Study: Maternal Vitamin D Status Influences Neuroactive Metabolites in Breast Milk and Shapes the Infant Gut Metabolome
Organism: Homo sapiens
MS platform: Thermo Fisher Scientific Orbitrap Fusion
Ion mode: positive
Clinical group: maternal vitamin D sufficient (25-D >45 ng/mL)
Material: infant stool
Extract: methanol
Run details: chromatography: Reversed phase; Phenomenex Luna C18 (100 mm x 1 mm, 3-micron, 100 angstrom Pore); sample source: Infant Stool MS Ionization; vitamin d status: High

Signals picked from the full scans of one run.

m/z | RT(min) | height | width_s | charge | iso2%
322.1859 | 13.67 | 2.9e4 | 8 | - | -
259.1176 | 13.67 | 2.4e4 | 7 | - | -
371.3007 | 13.68 | 5.0e4 | 13 | - | -
277.1281 | 13.68 | 3.5e4 | 9 | - | -
383.6322 | 13.69 | 5.8e4 | 8 | 2 | -
614.4251 | 13.69 | 3.3e4 | 8 | 1 | -
546.3535 | 13.69 | 2.9e4 | 8 | 1 | -
165.0481 | 13.71 | 3.4e4 | 13 | - | -
345.2272 | 13.72 | 2.1e4 | 7 | - | -
478.1339 | 13.73 | 1.5e4 | 11 | - | -
212.1281 | 13.74 | 2.4e4 | 10 | - | -
117.0699 | 13.76 | 6.2e4 | 16 | 1 | -
354.2249 | 13.76 | 2.0e4 | 10 | - | -
149.0961 | 13.76 | 1.6e4 | 15 | - | -
195.1016 | 13.78 | 5.9e4 | 12 | 1 | -
516.3133 | 13.78 | 1.5e4 | 5 | - | -
302.1420 | 13.78 | 1.5e4 | 9 | - | -
562.3789 | 13.79 | 3.4e4 | 11 | 1 | -
477.2591 | 13.79 | 3.2e4 | 8 | - | -
240.1594 | 13.79 | 1.6e4 | 11 | - | -
509.1760 | 13.80 | 4.6e4 | 17 | - | -
545.3526 | 13.80 | 3.4e4 | 11 | - | -
362.2537 | 13.80 | 2.3e4 | 7 | - | -
287.2329 | 13.80 | 1.7e4 | 7 | - | -
484.2761 | 13.81 | 2.2e4 | 8 | 1 | -
590.4102 | 13.82 | 1.6e4 | 11 | 1 | -
314.2325 | 13.83 | 3.9e4 | 9 | - | -
356.2432 | 13.85 | 3.2e4 | 9 | 1 | -
319.1288 | 13.86 | 5.7e4 | 8 | - | -
302.1022 | 13.87 | 3.8e4 | 7 | 1 | -
606.4050 | 13.90 | 3.1e4 | 12 | 1 | -
589.3785 | 13.90 | 2.9e4 | 11 | 1 | -
284.0579 | 13.90 | 2.4e4 | 8 | - | -
272.1315 | 13.90 | 2.1e4 | 7 | 2 | -
286.0583 | 13.90 | 1.8e4 | 8 | - | -
283.0501 | 13.91 | 3.6e4 | 7 | - | -
492.1689 | 13.91 | 1.8e4 | 12 | - | -
371.3282 | 13.93 | 5.2e4 | 10 | - | -
491.1655 | 13.94 | 6.4e4 | 13 | - | -
211.0965 | 13.94 | 2.1e4 | 11 | - | -
427.2897 | 13.94 | 1.7e4 | 14 | - | -
444.3164 | 13.96 | 1.6e4 | 14 | - | -
130.1227 | 13.98 | 1.2e5 | 12 | 1 | -
219.1380 | 13.98 | 7.9e4 | 8 | 1 | -
196.6434 | 13.98 | 8.0e4 | 8 | 2 | -
237.1741 | 13.99 | 1.5e4 | 8 | - | -
161.6043 | 14.00 | 2.8e4 | 8 | 2 | -
256.1543 | 14.00 | 2.6e4 | 9 | - | -
162.1125 | 14.00 | 2.2e4 | 8 | - | -
154.5965 | 14.00 | 2.1e4 | 9 | 2 | -
267.0426 | 14.00 | 1.9e4 | 10 | - | -
310.2012 | 14.00 | 1.5e4 | 8 | - | -
513.2987 | 14.01 | 9.8e4 | 9 | 1 | -
168.6121 | 14.01 | 5.9e4 | 8 | 2 | -
392.2793 | 14.01 | 4.4e4 | 8 | 1 | -
426.2670 | 14.01 | 2.4e4 | 9 | - | -
298.2012 | 14.01 | 2.4e4 | 9 | - | -
284.1856 | 14.01 | 2.2e4 | 9 | - | -
296.1856 | 14.01 | 1.5e4 | 9 | - | -
258.1511 | 14.01 | 8.7e4 | 8 | 2 | -
270.1699 | 14.01 | 1.7e4 | 8 | - | -
282.1699 | 14.01 | 1.7e4 | 9 | - | -
147.5886 | 14.01 | 1.7e4 | 7 | - | -
633.4043 | 14.02 | 2.6e4 | 10 | - | -
175.6199 | 14.02 | 2.2e4 | 8 | - | -
324.2168 | 14.02 | 1.6e4 | 9 | - | -
312.2168 | 14.03 | 3.6e4 | 9 | - | -
223.1329 | 14.04 | 4.5e4 | 16 | - | -
271.1652 | 14.05 | 5.2e4 | 8 | - | -
471.3159 | 14.05 | 1.9e4 | 13 | - | -
118.0651 | 14.07 | 2.2e4 | 11 | - | -
267.1664 | 14.08 | 2.4e4 | 8 | 2 | -
339.2195 | 14.09 | 2.4e4 | 11 | - | -
489.2988 | 14.09 | 2.0e4 | 10 | - | -
371.3009 | 14.10 | 5.0e4 | 8 | 1 | -
271.1176 | 14.10 | 2.9e4 | 8 | - | -
165.0910 | 14.12 | 4.4e4 | 11 | - | -
334.1478 | 14.13 | 3.3e4 | 12 | - | -
253.1070 | 14.13 | 1.9e4 | 9 | - | -
488.3425 | 14.14 | 1.8e4 | 12 | - | -
274.1835 | 14.14 | 1.7e4 | 12 | - | -
163.0390 | 14.14 | 1.7e4 | 13 | - | -
369.7459 | 14.17 | 1.6e4 | 10 | - | -
301.1182 | 14.17 | 1.3e5 | 13 | - | -
532.3686 | 14.19 | 2.2e4 | 13 | 1 | -
241.1434 | 14.20 | 1.6e4 | 18 | - | -
302.1216 | 14.22 | 2.7e4 | 11 | - | -
302.1022 | 14.22 | 2.7e4 | 8 | - | -
262.9875 | 14.22 | 2.3e4 | 7 | - | -
515.3421 | 14.22 | 1.9e4 | 13 | 1 | -
319.1287 | 14.23 | 7.0e4 | 8 | 1 | -
361.2328 | 14.23 | 3.3e4 | 10 | - | -
371.3287 | 14.24 | 4.9e4 | 48 | - | -
337.2597 | 14.24 | 2.6e4 | 8 | 1 | -
292.2019 | 14.25 | 6.5e4 | 8 | 1 | -
383.2456 | 14.26 | 2.7e4 | 11 | - | -
281.1019 | 14.26 | 1.7e4 | 6 | - | -
314.1260 | 14.28 | 1.8e4 | 7 | - | -
354.2850 | 14.31 | 8.2e4 | 12 | 1 | -
286.1649 | 14.31 | 1.6e4 | 7 | - | -
267.1227 | 14.32 | 2.6e4 | 10 | - | -
576.3945 | 14.32 | 2.4e4 | 12 | - | -
326.2536 | 14.33 | 1.7e4 | 11 | - | -
331.2090 | 14.35 | 5.0e4 | 12 | - | -
198.1489 | 14.35 | 3.8e4 | 10 | - | -
207.1240 | 14.35 | 2.8e4 | 11 | - | -
273.1393 | 14.35 | 2.7e4 | 8 | 2 | -
559.3680 | 14.36 | 2.2e4 | 13 | - | -
376.6242 | 14.36 | 2.1e4 | 10 | - | -
365.2323 | 14.38 | 1.9e4 | 8 | - | -
358.2588 | 14.39 | 4.9e4 | 8 | 1 | -
603.3942 | 14.39 | 1.9e4 | 14 | - | -
363.2166 | 14.40 | 1.8e4 | 8 | - | -
214.1802 | 14.42 | 3.6e4 | 8 | - | -
246.1611 | 14.43 | 7.2e4 | 10 | 2 | -
620.4205 | 14.43 | 2.3e4 | 13 | - | -
537.3893 | 14.44 | 2.2e4 | 9 | - | -
328.2481 | 14.44 | 2.1e4 | 9 | - | -
464.3730 | 14.44 | 2.0e4 | 8 | 1 | -
304.1576 | 14.44 | 1.5e4 | 7 | - | -
238.1819 | 14.45 | 2.0e4 | 7 | 2 | -
301.1182 | 14.47 | 9.0e4 | 8 | - | -
647.4200 | 14.47 | 1.6e4 | 13 | - | -
213.1598 | 14.48 | 1.6e4 | 9 | - | -
333.1444 | 14.49 | 1.0e5 | 9 | 1 | -
228.1359 | 14.49 | 7.0e4 | 7 | - | -
333.2423 | 14.49 | 4.9e4 | 8 | 1 | -
127.0155 | 14.49 | 4.8e4 | 8 | - | -
491.2635 | 14.49 | 3.9e4 | 9 | - | -
205.0600 | 14.49 | 3.8e4 | 9 | - | -
315.2318 | 14.49 | 2.0e4 | 10 | - | -
526.3005 | 14.49 | 1.9e4 | 8 | - | -
297.2212 | 14.49 | 1.7e4 | 8 | - | -
302.1216 | 14.50 | 1.6e4 | 7 | - | -
125.0379 | 14.52 | 1.8e4 | 29 | - | -
360.2744 | 14.53 | 5.6e4 | 9 | 1 | -
323.2064 | 14.53 | 2.2e4 | 14 | - | -
383.6323 | 14.53 | 2.0e4 | 8 | 2 | -
493.1810 | 14.53 | 1.7e4 | 16 | - | -
346.2273 | 14.54 | 2.1e4 | 13 | - | -
123.0404 | 14.57 | 1.1e5 | 30 | - | -
151.0353 | 14.58 | 3.6e4 | 31 | - | -
368.2644 | 14.58 | 1.6e4 | 15 | - | -
319.1288 | 14.59 | 5.6e4 | 8 | 1 | -
475.1706 | 14.59 | 4.8e4 | 9 | 1 | -
302.1022 | 14.60 | 2.4e4 | 8 | - | -
100.0244 | 14.60 | 1.9e4 | 27 | - | -
368.2407 | 14.61 | 3.5e4 | 12 | - | -
509.1761 | 14.61 | 1.9e4 | 12 | 1 | -
371.3394 | 14.61 | 1.7e4 | 9 | - | -
167.0128 | 14.62 | 1.6e4 | 238 | - | -
141.0509 | 14.63 | 1.5e4 | 23 | - | -
376.7535 | 14.65 | 1.6e4 | 12 | - | -
308.1387 | 14.66 | 2.6e4 | 10 | - | -
368.7424 | 14.66 | 1.8e4 | 11 | - | -
130.1227 | 14.67 | 4.4e4 | 13 | - | -
276.1991 | 14.67 | 2.2e4 | 7 | - | -
129.0547 | 14.72 | 9.1e4 | 11 | - | -
407.2791 | 14.72 | 8.0e4 | 9 | 1 | -
390.2534 | 14.72 | 3.4e4 | 10 | - | -
174.9534 | 14.72 | 1.6e4 | 272 | - | -
353.2475 | 14.73 | 3.5e4 | 15 | 1 | -
442.3160 | 14.73 | 2.5e4 | 8 | 1 | -
251.1897 | 14.73 | 1.9e4 | 7 | - | -
388.3055 | 14.75 | 5.4e4 | 8 | - | -
141.0910 | 14.75 | 2.2e4 | 35 | - | -
371.3007 | 14.76 | 4.6e4 | 12 | 1 | -
629.2593 | 14.76 | 2.2e4 | 8 | - | -
144.1383 | 14.77 | 6.2e4 | 10 | 1 | -
384.2743 | 14.77 | 5.2e4 | 9 | 1 | -
152.0165 | 14.77 | 3.7e4 | 11 | - | -
494.2930 | 14.77 | 3.1e4 | 8 | 1 | -
300.1992 | 14.77 | 1.9e4 | 7 | - | -
412.2667 | 14.80 | 1.6e4 | 11 | 2 | -
330.2639 | 14.80 | 2.0e4 | 8 | - | -
371.3385 | 14.82 | 2.4e4 | 4 | - | -
302.2689 | 14.82 | 2.3e4 | 7 | - | -
491.1655 | 14.83 | 1.1e5 | 15 | - | -
149.0903 | 14.83 | 1.8e4 | 11 | - | -
297.0657 | 14.84 | 2.0e4 | 6 | - | -
259.6706 | 14.87 | 3.3e4 | 10 | - | -
492.1692 | 14.88 | 3.2e4 | 15 | - | -
408.2742 | 14.88 | 2.1e4 | 7 | - | -
259.1689 | 14.89 | 1.3e5 | 9 | - | -
285.2900 | 14.89 | 3.6e4 | 8 | - | -
271.1690 | 14.89 | 2.2e4 | 11 | - | -
475.1706 | 14.90 | 3.4e4 | 11 | 1 | -
129.0546 | 14.91 | 8.6e4 | 8 | - | -
274.2740 | 14.91 | 6.7e4 | 9 | 1 | -
478.3370 | 14.91 | 2.5e4 | 9 | 1 | -
230.2478 | 14.92 | 2.1e4 | 8 | - | -
269.1747 | 14.93 | 3.3e4 | 8 | 1 | -
507.2583 | 14.94 | 5.0e4 | 8 | 1 | -
331.2267 | 14.95 | 2.8e4 | 10 | 1 | -
363.1649 | 14.95 | 2.2e4 | 9 | - | -
371.3008 | 14.96 | 5.1e4 | 16 | 1 | -
318.3002 | 15.00 | 1.6e4 | 8 | - | -
471.2406 | 15.01 | 1.6e4 | 33 | - | -
629.2593 | 15.03 | 1.9e4 | 8 | - | -
342.2638 | 15.04 | 1.1e5 | 10 | 1 | -
410.2899 | 15.05 | 1.6e4 | 11 | - | -
152.9949 | 15.07 | 1.7e4 | 363 | - | -
550.3191 | 15.09 | 6.0e4 | 8 | 1 | -
349.2372 | 15.09 | 1.8e4 | 9 | - | -
453.2302 | 15.11 | 4.4e4 | 39 | - | -
290.2689 | 15.11 | 3.4e4 | 8 | - | -
353.2352 | 15.12 | 1.5e4 | 11 | - | -
200.2373 | 15.14 | 3.4e4 | 8 | - | -
601.2647 | 15.14 | 2.0e4 | 13 | - | -
387.2528 | 15.16 | 3.1e4 | 9 | - | -
375.2480 | 15.16 | 2.2e4 | 13 | - | -
129.0547 | 15.19 | 9.5e4 | 33 | 1 | -
578.4155 | 15.22 | 7.5e4 | 8 | 1 | -
125.0961 | 15.22 | 6.4e4 | 18 | - | -
272.1767 | 15.23 | 3.6e4 | 10 | 2 | -
192.0768 | 15.23 | 1.5e4 | 10 | - | -
371.3293 | 15.25 | 5.1e4 | 9 | - | -
315.1338 | 15.26 | 1.3e5 | 9 | - | -
317.1495 | 15.26 | 1.1e5 | 7 | 1 | -
316.1417 | 15.28 | 3.5e4 | 9 | - | -
235.6669 | 15.28 | 1.6e4 | 9 | 2 | -
302.2147 | 15.29 | 7.5e4 | 8 | 1 | -
403.0922 | 15.29 | 3.7e4 | 14 | - | -
316.1371 | 15.29 | 2.1e4 | 9 | - | -
282.7007 | 15.29 | 1.9e4 | 7 | 2 | -
367.2691 | 15.30 | 1.0e5 | 12 | 1 | -
384.2954 | 15.30 | 4.0e4 | 12 | - | -
346.2409 | 15.31 | 2.3e4 | 9 | - | -
214.2529 | 15.31 | 1.8e4 | 9 | - | -
389.2507 | 15.32 | 3.7e4 | 13 | 1 | -
156.1383 | 15.32 | 1.6e4 | 15 | - | -
412.3266 | 15.33 | 3.5e4 | 12 | - | -
298.2740 | 15.34 | 3.2e4 | 8 | - | -
280.2634 | 15.34 | 1.7e4 | 9 | - | -
371.3372 | 15.35 | 2.3e4 | 5 | - | -
260.1768 | 15.37 | 4.0e4 | 10 | - | -
293.1958 | 15.39 | 2.7e4 | 13 | - | -
338.2537 | 15.39 | 1.6e4 | 10 | - | -
371.2577 | 15.40 | 1.0e5 | 8 | 1 | -
389.2684 | 15.40 | 5.1e4 | 9 | - | -
273.2617 | 15.40 | 2.9e4 | 8 | - | -
353.2475 | 15.40 | 1.6e4 | 8 | - | -
255.2512 | 15.40 | 1.6e4 | 7 | - | -
407.2790 | 15.40 | 4.0e4 | 8 | 1 | -
254.2478 | 15.42 | 7.3e4 | 7 | - | -
390.2718 | 15.42 | 1.6e4 | 8 | - | -
284.1769 | 15.43 | 1.9e4 | 10 | - | -
371.3393 | 15.44 | 2.3e4 | 5 | - | -
288.2896 | 15.45 | 1.2e5 | 8 | 1 | -
371.3301 | 15.46 | 4.5e4 | 20 | - | -
315.2641 | 15.46 | 3.3e4 | 8 | - | -
518.2235 | 15.48 | 5.4e4 | 9 | 1 | 12
516.2079 | 15.48 | 3.3e4 | 8 | - | -
136.0181 | 15.51 | 5.0e4 | 3 | - | -
136.0330 | 15.51 | 1.7e4 | 3 | - | -
381.2481 | 15.51 | 1.6e4 | 14 | - | -
334.1285 | 15.52 | 1.6e4 | 8 | - | -
179.1067 | 15.53 | 3.7e4 | 15 | 1 | -
526.3005 | 15.56 | 1.9e4 | 10 | - | -
368.2796 | 15.57 | 9.4e4 | 8 | 1 | -
129.0547 | 15.57 | 7.7e4 | 2 | - | -
109.0107 | 15.57 | 1.9e4 | 13 | - | -
333.2423 | 15.58 | 5.6e4 | 9 | - | -
491.2636 | 15.58 | 4.9e4 | 8 | 1 | -
315.2317 | 15.58 | 3.4e4 | 8 | 1 | -
297.2212 | 15.59 | 3.1e4 | 8 | - | -
534.3244 | 15.59 | 2.2e4 | 9 | 1 | -
334.2951 | 15.60 | 8.6e4 | 8 | 1 | -
412.3055 | 15.60 | 4.9e4 | 9 | 1 | -
317.1495 | 15.60 | 4.0e4 | 9 | 1 | -
299.1389 | 15.61 | 1.1e5 | 8 | 1 | -
316.1418 | 15.61 | 2.2e4 | 7 | - | -
347.1601 | 15.62 | 1.5e4 | 9 | - | -
136.0248 | 15.63 | 8.1e4 | 2 | 1 | -
537.3529 | 15.63 | 4.7e4 | 8 | 1 | -
136.0258 | 15.63 | 4.6e4 | 3 | 1 | -
568.3296 | 15.63 | 3.3e4 | 9 | 1 | -
304.2846 | 15.63 | 2.5e4 | 9 | - | -
390.2637 | 15.67 | 2.0e4 | 7 | - | -
287.1390 | 15.67 | 1.8e4 | 7 | - | -
285.1846 | 15.67 | 1.5e4 | 8 | - | -
110.0201 | 15.67 | 4.8e4 | 346 | - | -
548.3034 | 15.68 | 7.1e4 | 9 | 1 | -
274.2740 | 15.68 | 2.7e4 | 8 | - | -
388.3055 | 15.69 | 1.2e5 | 8 | 1 | -
382.2949 | 15.69 | 8.4e4 | 7 | 1 | -
392.2792 | 15.69 | 2.9e4 | 8 | 1 | -
344.1889 | 15.70 | 2.6e4 | 14 | 1 | -
273.6863 | 15.71 | 2.6e4 | 10 | - | -
140.0528 | 15.71 | 2.1e4 | 25 | - | -
556.3658 | 15.72 | 2.1e4 | 8 | 1 | -
304.2304 | 15.73 | 4.7e4 | 7 | 1 | -
136.0180 | 15.73 | 3.1e4 | 5 | - | -
297.1846 | 15.73 | 2.6e4 | 10 | - | -
409.2945 | 15.74 | 1.9e4 | 8 | 1 | -
273.1846 | 15.74 | 8.5e4 | 9 | - | -
173.1648 | 15.74 | 8.0e4 | 8 | 1 | -
585.3260 | 15.76 | 4.0e4 | 9 | 1 | -
570.3451 | 15.76 | 2.1e4 | 9 | 1 | -
299.2774 | 15.77 | 1.8e4 | 8 | - | -
298.2740 | 15.80 | 8.8e4 | 7 | - | -
280.2634 | 15.81 | 1.8e4 | 8 | - | -
180.1383 | 15.81 | 2.2e4 | 7 | - | -
129.0699 | 15.81 | 1.8e4 | 11 | - | -
371.3354 | 15.84 | 2.9e4 | 10 | - | -
464.1811 | 15.84 | 2.2e4 | 8 | - | -
371.3391 | 15.84 | 1.6e4 | 4 | - | -
123.0805 | 15.84 | 1.6e4 | 16 | - | -
465.1888 | 15.84 | 7.4e4 | 9 | - | -
466.1965 | 15.84 | 4.1e4 | 8 | 1 | -
374.2768 | 15.84 | 3.6e4 | 24 | - | -
348.2567 | 15.84 | 1.9e4 | 9 | - | -
482.1917 | 15.85 | 1.9e4 | 9 | - | -
500.2022 | 15.85 | 1.8e4 | 13 | - | -
373.2735 | 15.87 | 1.2e5 | 42 | - | -
437.3257 | 15.88 | 1.9e4 | 9 | 1 | -
301.2215 | 15.88 | 1.6e4 | 6 | - | -
469.3518 | 15.89 | 4.9e4 | 9 | 1 | -
455.3363 | 15.90 | 3.4e4 | 9 | 1 | -
542.3503 | 15.91 | 6.9e4 | 8 | 1 | -
219.0569 | 15.91 | 1.9e4 | 12 | - | -
485.2674 | 15.91 | 1.5e4 | 8 | - | -
250.1121 | 15.94 | 1.0e5 | 8 | 1 | -
136.0184 | 15.94 | 2.0e4 | 4 | - | -
170.1540 | 15.95 | 2.4e4 | 9 | - | -
286.2740 | 15.96 | 3.9e4 | 8 | 1 | -
219.1380 | 15.96 | 1.6e4 | 12 | - | -
226.1801 | 15.97 | 5.4e4 | 8 | 1 | -
244.1907 | 15.97 | 5.0e4 | 8 | 1 | -
389.2684 | 15.99 | 4.8e4 | 9 | - | -
554.3501 | 15.99 | 2.7e4 | 9 | - | -
358.2047 | 16.00 | 1.9e4 | 8 | - | -
313.3213 | 16.00 | 1.7e4 | 8 | - | -
326.2111 | 16.01 | 1.5e4 | 7 | - | -
416.2462 | 16.02 | 1.6e4 | 10 | - | -
117.0699 | 16.03 | 9.8e4 | 10 | 1 | -
299.1390 | 16.03 | 2.5e4 | 10 | - | -
162.1026 | 16.04 | 7.9e4 | 15 | - | -
371.3290 | 16.06 | 4.9e4 | 6 | - | -
538.3368 | 16.06 | 4.8e4 | 8 | 1 | -
493.2791 | 16.06 | 4.3e4 | 12 | 1 | -
320.1889 | 16.06 | 3.2e4 | 11 | 1 | -
317.2474 | 16.06 | 2.5e4 | 10 | - | -
528.3161 | 16.06 | 2.2e4 | 10 | - | -
335.2580 | 16.07 | 9.0e4 | 8 | 1 | -
597.3623 | 16.07 | 5.3e4 | 8 | 1 | -
299.2369 | 16.07 | 4.5e4 | 10 | - | -
366.1734 | 16.08 | 1.6e4 | 9 | - | -
270.3155 | 16.10 | 7.5e4 | 8 | 1 | -
475.2686 | 16.10 | 3.6e4 | 8 | - | -
403.0922 | 16.10 | 3.4e4 | 12 | 1 | -
369.3476 | 16.11 | 6.7e4 | 9 | 1 | -
506.2776 | 16.11 | 2.0e4 | 30 | - | -
380.1887 | 16.12 | 1.8e4 | 9 | 1 | -
489.2511 | 16.12 | 4.0e4 | 27 | - | -
213.1486 | 16.15 | 2.7e4 | 10 | - | -
348.2744 | 16.15 | 2.2e4 | 11 | - | -
295.2267 | 16.15 | 7.8e4 | 10 | 1 | -
371.3292 | 16.15 | 5.0e4 | 11 | - | -
583.1887 | 16.15 | 1.6e4 | 22 | 1 | -
469.3519 | 16.16 | 6.6e4 | 9 | 1 | -
511.2896 | 16.16 | 5.8e4 | 10 | 1 | -
330.2460 | 16.16 | 4.1e4 | 9 | - | -
337.7059 | 16.16 | 2.0e4 | 9 | - | -
180.1383 | 16.16 | 1.9e4 | 10 | - | -
195.1380 | 16.17 | 5.5e4 | 11 | - | -
449.3258 | 16.17 | 2.4e4 | 9 | - | -
277.2162 | 16.18 | 1.9e4 | 11 | - | -
221.0743 | 16.19 | 1.1e5 | 9 | 1 | -
129.0547 | 16.19 | 8.8e4 | 153 | - | -
394.3007 | 16.20 | 1.8e4 | 114 | - | -
478.2464 | 16.20 | 1.7e4 | 9 | - | -
313.2372 | 16.20 | 1.6e4 | 12 | - | -
414.3211 | 16.22 | 8.0e4 | 11 | 1 | -
374.2719 | 16.22 | 2.4e4 | 8 | 1 | -
392.2793 | 16.23 | 8.0e4 | 8 | 1 | -
405.2633 | 16.23 | 5.1e4 | 8 | 1 | -
425.3106 | 16.23 | 2.8e4 | 12 | - | -
436.1864 | 16.23 | 2.7e4 | 8 | - | -
642.3473 | 16.23 | 2.1e4 | 8 | 1 | -
301.0630 | 16.23 | 1.9e4 | 49 | - | -
442.3371 | 16.23 | 1.8e4 | 11 | 1 | -
227.1642 | 16.23 | 1.6e4 | 12 | - | -
186.1309 | 16.24 | 2.1e4 | 57 | - | -
568.3294 | 16.24 | 5.1e4 | 9 | 1 | -
475.1706 | 16.24 | 2.3e4 | 12 | 1 | -
438.3210 | 16.27 | 2.9e4 | 9 | 1 | -
357.2788 | 16.27 | 1.7e4 | 8 | - | -
426.2669 | 16.27 | 1.7e4 | 7 | - | -
140.0787 | 16.27 | 1.7e4 | 14 | - | -
217.9566 | 16.27 | 8.3e4 | 98 | - | -
643.3677 | 16.27 | 1.5e4 | 8 | - | -
214.1802 | 16.28 | 2.3e4 | 13 | - | -
211.1329 | 16.29 | 2.5e4 | 24 | - | -
148.0869 | 16.30 | 3.3e4 | 17 | - | -
117.0910 | 16.31 | 5.5e4 | 10 | - | -
585.3260 | 16.31 | 2.3e4 | 9 | - | -
567.3154 | 16.31 | 1.8e4 | 10 | - | -
437.3258 | 16.33 | 2.5e4 | 7 | - | -
450.3209 | 16.33 | 1.6e4 | 7 | - | -
